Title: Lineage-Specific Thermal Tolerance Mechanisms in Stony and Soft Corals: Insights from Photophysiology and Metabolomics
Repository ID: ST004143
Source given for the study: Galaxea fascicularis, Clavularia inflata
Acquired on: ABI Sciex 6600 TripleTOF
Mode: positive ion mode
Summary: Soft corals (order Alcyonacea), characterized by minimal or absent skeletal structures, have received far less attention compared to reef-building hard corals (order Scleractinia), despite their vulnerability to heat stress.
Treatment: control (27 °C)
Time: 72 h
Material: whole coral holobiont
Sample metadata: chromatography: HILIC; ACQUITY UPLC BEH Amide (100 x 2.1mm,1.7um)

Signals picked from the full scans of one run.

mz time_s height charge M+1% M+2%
180.150 175 1.1e6 - - -
105.070 176 1.2e7 1 9 -
429.187 176 9.2e6 - - -
508.193 176 3.8e6 - - -
122.097 176 3.8e6 - - -
500.395 176 2.8e6 - - -
337.103 176 2.3e6 - - -
418.182 176 1.4e6 - - -
385.180 176 1.2e6 - - -
372.311 177 9.3e6 1 23 -
554.234 177 8.9e6 - - -
382.281 177 7.6e6 - - -
356.280 177 6.4e6 1 20 -
329.134 177 5.7e6 - - -
541.222 177 4.6e6 - - -
180.102 177 4.2e6 - - -
241.155 177 3.6e6 - - -
433.182 177 3.0e6 - - -
517.361 177 2.0e6 1 31 -
231.098 177 1.2e6 - - -
415.171 177 1.4e7 1 16 -
297.185 177 1.2e7 - - -
174.124 177 6.9e6 - - -
86.060 177 5.9e6 - - -
299.201 177 4.2e6 1 23 -
158.118 177 3.9e6 - - -
400.171 177 3.3e6 - - -
358.295 177 2.8e6 - - -
370.161 177 2.5e6 - - -
482.347 177 1.9e6 - - -
414.187 177 1.5e6 - - -
370.295 177 1.5e6 - - -
498.379 177 1.5e6 - - -
712.571 177 1.5e6 - - -
141.139 177 1.4e6 - - -
301.216 178 5.1e6 1 19 -
384.176 178 4.8e6 - - -
319.227 178 3.2e6 - - -
321.167 178 2.8e6 - - -
447.197 178 2.3e6 - - -
410.233 178 1.9e6 - - -
574.468 178 1.5e6 - - -
674.267 178 1.3e6 - - -
474.379 179 3.8e6 - - -
377.155 179 2.5e6 - - -
430.190 179 1.6e6 - - -
492.369 179 1.1e6 - - -
368.279 179 2.1e6 - - -
177.044 179 1.4e6 - - -
524.407 180 1.1e7 1 31 -
132.102 180 6.8e6 - - -
713.067 180 3.6e6 - - -
464.214 180 2.8e6 - - -
212.093 180 1.2e6 - - -
535.280 180 1.2e6 - - -
387.225 180 1.2e6 - - -
819.740 180 1.2e6 - - -
604.373 181 9.7e6 1 38 -
503.344 181 9.2e6 1 36 -
563.423 181 7.4e6 - - -
561.366 181 6.8e6 - - -
508.375 181 5.2e6 1 47 -
140.595 181 3.9e6 - - -
115.123 181 3.6e6 - - -
336.165 181 3.0e6 - - -
347.194 181 3.0e6 - - -
140.845 181 1.7e6 - - -
427.256 181 1.7e6 - - -
552.061 181 1.6e6 - - -
874.073 181 1.6e6 - - -
140.591 181 1.4e6 - - -
540.316 181 1.4e6 - - -
597.342 181 1.4e6 - - -
507.319 181 1.3e6 - - -
709.074 181 1.2e6 - - -
637.368 181 3.9e6 1 43 -
715.064 181 2.9e6 1 43 52
184.073 181 2.7e6 - - -
612.374 181 2.5e6 - - -
560.359 181 2.3e6 - - -
392.191 181 2.1e6 - - -
603.363 181 1.7e6 - - -
349.274 181 1.6e6 - - -
509.297 181 1.5e6 - - -
179.041 181 1.3e6 - - -
554.058 181 1.3e6 - - -
346.186 181 1.2e6 - - -
186.103 181 1.1e6 - - -
178.134 182 7.3e6 - - -
711.070 182 2.4e6 1 71 -
221.096 182 2.3e6 - - -
338.050 182 1.6e6 - - -
340.047 182 1.6e6 - - -
873.075 182 1.3e6 - - -
555.238 183 3.0e6 - - -
550.373 183 2.9e6 - - -
102.128 183 2.5e6 - - -
344.279 183 2.5e6 - - -
188.128 183 2.4e6 - - -
446.347 183 1.7e6 - - -
714.066 183 1.7e6 - - -
553.059 183 1.5e6 - - -
464.167 183 1.4e6 - - -
811.324 183 1.2e6 - - -
875.070 183 1.1e6 1 45 -
536.358 183 1.1e7 1 34 12
466.352 183 1.0e7 1 31 -
464.337 183 8.3e6 1 28 -
426.322 183 1.1e6 - - -
516.390 184 2.0e6 - - -
480.345 185 1.4e7 1 28 5
315.119 185 7.6e6 1 12 -
335.183 185 6.9e6 - - -
146.980 185 2.0e6 - - -
283.092 185 1.7e6 - - -
654.567 185 1.3e6 - - -
800.603 185 1.2e6 - - -
342.264 185 1.1e6 - - -
493.237 185 4.5e6 1 37 -
504.390 185 2.0e6 - - -
553.258 185 1.6e6 - - -
475.227 185 1.4e6 - - -
462.321 185 1.2e6 - - -
514.374 186 2.6e6 1 27 -
467.314 186 1.6e6 - - -
298.274 186 1.3e6 - - -
522.342 186 1.2e6 - - -
488.312 187 8.4e6 1 28 -
524.276 187 5.4e6 1 44 59
294.316 187 5.3e6 1 26 -
144.982 187 4.4e6 - - -
182.031 187 4.2e6 - - -
504.276 187 3.0e6 - - -
444.369 187 2.6e6 - - -
240.035 187 1.8e6 - - -
312.326 187 1.8e6 - - -
448.319 187 1.5e6 - - -
445.270 187 1.3e6 - - -
392.293 187 1.2e6 - - -
510.296 187 1.2e6 - - -
464.314 187 1.2e6 - - -
363.140 187 7.5e6 1 13 -
268.104 187 7.4e6 1 11 -
502.293 187 4.4e6 1 31 -
512.359 187 2.1e6 1 39 -
548.320 187 1.8e6 - - -
340.248 187 1.7e6 - - -
452.314 188 1.4e7 1 27 -
510.343 188 8.3e6 1 27 -
270.156 188 4.0e6 - - -
141.006 188 3.8e6 1 15 47
361.274 188 2.7e6 - - -
275.074 188 2.2e6 - - -
348.287 188 2.0e6 - - -
442.353 188 1.6e6 - - -
166.072 188 1.2e6 - - -
129.066 189 2.1e6 - - -
230.103 189 1.5e6 - - -
127.073 189 1.1e6 - - -
576.354 189 8.3e6 1 37 -
450.199 189 2.6e6 - - -
573.212 189 1.5e6 - - -
538.423 190 5.7e6 1 43 -
365.302 190 4.3e6 1 22 -
361.161 190 3.7e6 1 17 -
84.056 190 3.4e6 - - -
226.108 190 2.9e6 - - -
438.298 190 1.7e6 - - -
99.067 190 1.4e6 - - -
467.226 190 1.4e6 - - -
180.150 190 1.1e6 - - -
138.066 190 1.1e6 - - -
610.432 191 8.4e6 1 36 8
316.248 191 5.9e6 1 20 -
100.051 191 2.9e6 - - -
156.150 191 2.2e6 - - -
123.040 191 2.0e6 - - -
329.291 191 1.8e6 - - -
438.321 191 1.5e6 - - -
482.346 191 1.4e6 - - -
85.051 191 1.2e6 - - -
137.082 191 1.2e6 - - -
321.167 191 9.9e6 - - -
480.331 191 3.2e6 1 33 -
301.042 191 2.2e6 - - -
462.342 191 2.0e6 - - -
200.093 191 1.6e6 - - -
202.046 191 1.2e6 - - -
102.091 191 1.1e6 - - -
552.278 192 2.5e6 - - -
382.281 192 2.0e6 - - -
430.353 192 1.9e6 - - -
187.098 192 1.5e6 - - -
113.071 192 1.4e6 - - -
728.374 192 1.2e6 - - -
182.140 193 1.3e7 - - -
518.493 193 1.2e7 1 36 -
643.518 193 1.2e7 1 38 11
592.382 193 8.5e6 1 51 -
104.107 193 7.5e6 - - -
